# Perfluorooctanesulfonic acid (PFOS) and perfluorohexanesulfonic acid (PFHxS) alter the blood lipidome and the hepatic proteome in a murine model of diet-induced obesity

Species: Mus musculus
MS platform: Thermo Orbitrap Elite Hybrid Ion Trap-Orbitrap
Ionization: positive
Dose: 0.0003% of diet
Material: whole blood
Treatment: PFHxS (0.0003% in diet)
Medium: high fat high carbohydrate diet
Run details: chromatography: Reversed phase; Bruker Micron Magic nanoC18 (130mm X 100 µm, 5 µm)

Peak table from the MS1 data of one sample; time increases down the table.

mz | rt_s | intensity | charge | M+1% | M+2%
382.044 | 2844 | 3.5e4 | 1 | 21 | 20
413.058 | 2844 | 2.8e4 | 1 | 25 | -
362.024 | 2844 | 2.6e4 | - | - | -
374.080 | 2844 | 1.8e4 | - | - | -
427.924 | 2844 | 1.5e4 | - | - | -
375.077 | 2844 | 1.3e4 | - | - | -
358.048 | 2844 | 1.3e4 | - | - | -
363.022 | 2844 | 1.2e4 | - | - | -
354.193 | 2844 | 7.9e3 | - | - | -
444.405 | 2844 | 7.0e3 | - | - | -
457.083 | 2844 | 5.8e3 | - | - | -
536.967 | 2844 | 5.4e3 | - | - | -
653.123 | 2848 | 3.6e4 | 1 | 60 | 33
506.087 | 2848 | 2.2e4 | - | - | -
581.102 | 2848 | 2.2e4 | - | - | -
417.040 | 2848 | 1.6e4 | - | - | -
1095.255 | 2848 | 1.5e4 | - | - | -
587.161 | 2848 | 1.5e4 | - | - | -
950.217 | 2848 | 1.4e4 | - | - | -
639.071 | 2848 | 1.3e4 | 1 | 62 | -
677.174 | 2848 | 1.2e4 | - | - | -
713.090 | 2848 | 9.7e3 | - | - | -
787.108 | 2848 | 8.6e3 | - | - | -
1063.228 | 2848 | 6.7e3 | - | - | -
1169.273 | 2848 | 6.7e3 | - | - | -
1131.292 | 2848 | 6.3e3 | - | - | -
839.173 | 2848 | 4.8e3 | - | - | -
683.007 | 2848 | 4.1e3 | - | - | -
383.101 | 2848 | 4.1e3 | - | - | -
857.204 | 2852 | 3.5e4 | 1 | 46 | -
1333.341 | 2852 | 2.3e4 | 1 | 108 | -
566.569 | 2852 | 2.1e4 | 2 | 37 | -
896.224 | 2852 | 1.9e4 | 1 | 30 | -
669.154 | 2852 | 1.9e4 | - | - | -
914.192 | 2852 | 1.7e4 | 1 | 64 | -
1294.360 | 2852 | 1.5e4 | 1 | 127 | -
980.275 | 2852 | 1.5e4 | 1 | 82 | 78
985.231 | 2852 | 1.3e4 | - | - | -
949.195 | 2852 | 1.2e4 | - | - | -
1061.227 | 2852 | 9.8e3 | - | - | -
721.201 | 2852 | 9.0e3 | 1 | 52 | -
1097.230 | 2852 | 8.9e3 | 1 | 87 | 89
655.103 | 2852 | 8.3e3 | - | - | -
951.194 | 2852 | 7.0e3 | - | - | -
616.158 | 2852 | 6.2e3 | - | - | -
1171.274 | 2852 | 5.8e3 | - | - | -
715.088 | 2852 | 5.7e3 | - | - | -
1300.316 | 2861 | 3.4e4 | 1 | 83 | -
935.217 | 2861 | 2.7e4 | 1 | 32 | -
1299.315 | 2861 | 2.6e4 | - | - | -
913.191 | 2861 | 1.8e4 | - | - | -
1002.283 | 2861 | 1.8e4 | - | - | -
621.113 | 2861 | 1.7e4 | - | - | -
1096.255 | 2861 | 1.7e4 | - | - | -
945.196 | 2861 | 1.5e4 | 1 | 74 | 51
1057.274 | 2861 | 1.1e4 | - | - | -
633.091 | 2861 | 8.9e3 | - | - | -
1026.233 | 2861 | 8.2e3 | - | - | -
1173.251 | 2861 | 7.5e3 | - | - | -
1132.291 | 2861 | 6.4e3 | - | - | -
780.150 | 2861 | 5.9e3 | - | - | -
1247.269 | 2861 | 5.8e3 | - | - | -
879.196 | 2861 | 5.7e3 | - | - | -
354.347 | 2861 | 4.1e3 | - | - | -
368.425 | 2861 | 4.0e3 | - | - | -
767.134 | 2865 | 2.6e4 | 1 | 68 | 42
615.159 | 2865 | 1.8e4 | - | - | -
984.253 | 2865 | 6.8e3 | - | - | -
567.573 | 2865 | 3.5e3 | - | - | -
916.192 | 2869 | 6.5e3 | - | - | -
1000.786 | 2878 | 9.6e3 | 1 | 59 | -
364.357 | 2894 | 3.3e4 | 1 | 24 | -
595.583 | 2894 | 8.0e3 | 1 | 47 | -
550.628 | 2894 | 4.0e3 | - | - | -
384.334 | 2894 | 3.3e3 | - | - | -
541.174 | 2898 | 7.1e3 | - | - | -
370.355 | 2898 | 6.6e3 | - | - | -
441.336 | 2898 | 5.1e3 | - | - | -
478.190 | 2898 | 4.5e3 | - | - | -
808.583 | 2898 | 4.3e3 | - | - | -
552.506 | 2898 | 3.8e3 | - | - | -
509.100 | 2898 | 3.1e3 | - | - | -
444.104 | 2898 | 3.1e3 | - | - | -
487.076 | 2898 | 3.0e3 | - | - | -
1061.228 | 2915 | 8.9e3 | - | - | -
1334.344 | 2920 | 3.5e4 | - | - | -
1001.285 | 2920 | 3.2e4 | - | - | -
1220.342 | 2920 | 3.0e4 | 1 | 119 | 110
1095.255 | 2920 | 2.7e4 | - | - | -
1301.316 | 2920 | 2.4e4 | - | - | -
913.191 | 2920 | 2.2e4 | - | - | -
751.194 | 2920 | 2.1e4 | 1 | 57 | 41
914.193 | 2920 | 2.1e4 | - | - | -
1295.361 | 2920 | 1.6e4 | - | - | -
476.175 | 2920 | 1.4e4 | - | - | -
768.171 | 2920 | 1.4e4 | - | - | -
980.275 | 2920 | 1.4e4 | 1 | 81 | 61
1010.361 | 2920 | 1.3e4 | - | - | -
1169.275 | 2920 | 1.1e4 | - | - | -
1062.231 | 2920 | 1.1e4 | - | - | -
1100.232 | 2920 | 1.1e4 | - | - | -
916.192 | 2920 | 1.1e4 | - | - | -
987.209 | 2920 | 1.1e4 | - | - | -
1303.315 | 2920 | 1.0e4 | - | - | -
693.153 | 2920 | 9.9e3 | - | - | -
1097.233 | 2920 | 9.8e3 | - | - | -
787.603 | 2920 | 9.8e3 | - | - | -
1056.273 | 2920 | 9.7e3 | 1 | 88 | -
1003.285 | 2920 | 9.2e3 | - | - | -
566.053 | 2920 | 9.1e3 | - | - | -
1173.252 | 2920 | 8.6e3 | - | - | -
951.216 | 2920 | 8.6e3 | - | - | -
983.255 | 2920 | 8.3e3 | - | - | -
861.127 | 2920 | 8.3e3 | - | - | -
1298.360 | 2920 | 8.2e3 | - | - | -
708.168 | 2924 | 3.6e4 | - | - | -
495.266 | 2924 | 3.2e4 | - | - | -
367.336 | 2924 | 2.3e4 | - | - | -
1157.399 | 2924 | 2.3e4 | 1 | 99 | 43
1156.398 | 2924 | 1.9e4 | - | - | -
439.203 | 2924 | 1.7e4 | - | - | -
1338.339 | 2924 | 1.4e4 | - | - | -
1098.256 | 2924 | 1.3e4 | - | - | -
736.542 | 2924 | 1.3e4 | 1 | 73 | -
1408.361 | 2924 | 1.2e4 | 1 | 67 | 70
1084.255 | 2924 | 1.0e4 | - | - | -
772.236 | 2924 | 7.9e3 | - | - | -
703.213 | 2924 | 7.4e3 | - | - | -
827.191 | 2924 | 6.3e3 | - | - | -
587.162 | 2928 | 3.1e4 | 1 | 43 | -
686.199 | 2928 | 1.6e4 | - | - | -
785.231 | 2928 | 7.3e3 | - | - | -
689.157 | 2928 | 7.2e3 | - | - | -
677.458 | 2936 | 1.1e4 | - | - | -
1063.230 | 2936 | 9.4e3 | - | - | -
633.092 | 2936 | 9.0e3 | - | - | -
984.255 | 2936 | 7.8e3 | - | - | -
1240.571 | 2940 | 1.3e4 | - | - | -
945.197 | 2940 | 1.3e4 | - | - | -
443.104 | 2940 | 1.2e4 | - | - | -
1239.570 | 2940 | 9.5e3 | - | - | -
840.175 | 2940 | 9.0e3 | - | - | -
624.199 | 2948 | 1.9e4 | - | - | -
552.331 | 2948 | 1.4e4 | - | - | -
623.077 | 2948 | 9.0e3 | - | - | -
632.114 | 2948 | 7.5e3 | - | - | -
567.051 | 2948 | 7.0e3 | - | - | -
930.266 | 2952 | 2.1e4 | - | - | -
783.572 | 2952 | 1.6e4 | - | - | -
767.540 | 2952 | 1.3e4 | - | - | -
1098.233 | 2952 | 1.2e4 | - | - | -
802.229 | 2952 | 1.1e4 | - | - | -
1266.320 | 2952 | 1.1e4 | - | - | -
421.992 | 2952 | 1.0e4 | - | - | -
656.139 | 2952 | 9.4e3 | - | - | -
982.254 | 2952 | 8.7e3 | - | - | -
645.203 | 2952 | 8.4e3 | - | - | -
496.269 | 2952 | 8.3e3 | - | - | -
699.057 | 2952 | 8.2e3 | - | - | -
652.194 | 2952 | 8.2e3 | - | - | -
383.141 | 2952 | 7.7e3 | - | - | -
991.189 | 2952 | 7.2e3 | - | - | -
383.331 | 2956 | 2.1e4 | - | - | -
515.412 | 2956 | 1.6e4 | - | - | -
640.631 | 2956 | 1.4e4 | - | - | -
649.667 | 2956 | 1.3e4 | - | - | -
566.053 | 2956 | 1.1e4 | - | - | -
496.202 | 2956 | 8.9e3 | - | - | -
594.601 | 2956 | 8.6e3 | - | - | -
491.036 | 2960 | 1.7e4 | - | - | -
401.021 | 2960 | 1.1e4 | - | - | -
740.521 | 2960 | 1.1e4 | - | - | -
508.083 | 2964 | 1.1e4 | - | - | -
647.164 | 2964 | 9.4e3 | - | - | -
403.963 | 2968 | 1.8e4 | - | - | -
397.117 | 2968 | 8.2e3 | - | - | -
369.352 | 2972 | 1.7e4 | - | - | -
404.961 | 2972 | 1.7e4 | - | - | -
385.379 | 2972 | 1.6e4 | - | - | -
727.483 | 2976 | 1.9e4 | - | - | -
533.414 | 2976 | 1.7e4 | - | - | -
501.629 | 2976 | 1.5e4 | - | - | -
552.019 | 2976 | 1.2e4 | - | - | -
427.925 | 2976 | 1.1e4 | - | - | -
400.379 | 2980 | 1.3e4 | - | - | -
375.095 | 2984 | 3.1e4 | - | - | -
487.075 | 2984 | 1.5e4 | - | - | -
488.082 | 2984 | 1.4e4 | - | - | -
354.337 | 2984 | 1.2e4 | - | - | -
771.077 | 2984 | 1.0e4 | - | - | -
535.970 | 2984 | 9.7e3 | - | - | -
460.951 | 2987 | 3.4e4 | 1 | 47 | -
463.131 | 2995 | 3.3e4 | - | - | -
1333.344 | 2995 | 3.2e4 | - | - | -
697.060 | 2995 | 2.9e4 | 1 | 60 | -
652.195 | 2995 | 2.7e4 | - | - | -
819.256 | 2995 | 2.2e4 | - | - | -
772.012 | 2995 | 2.1e4 | - | - | -
790.247 | 2999 | 3.3e4 | - | - | -
901.210 | 2999 | 3.2e4 | 1 | 81 | -
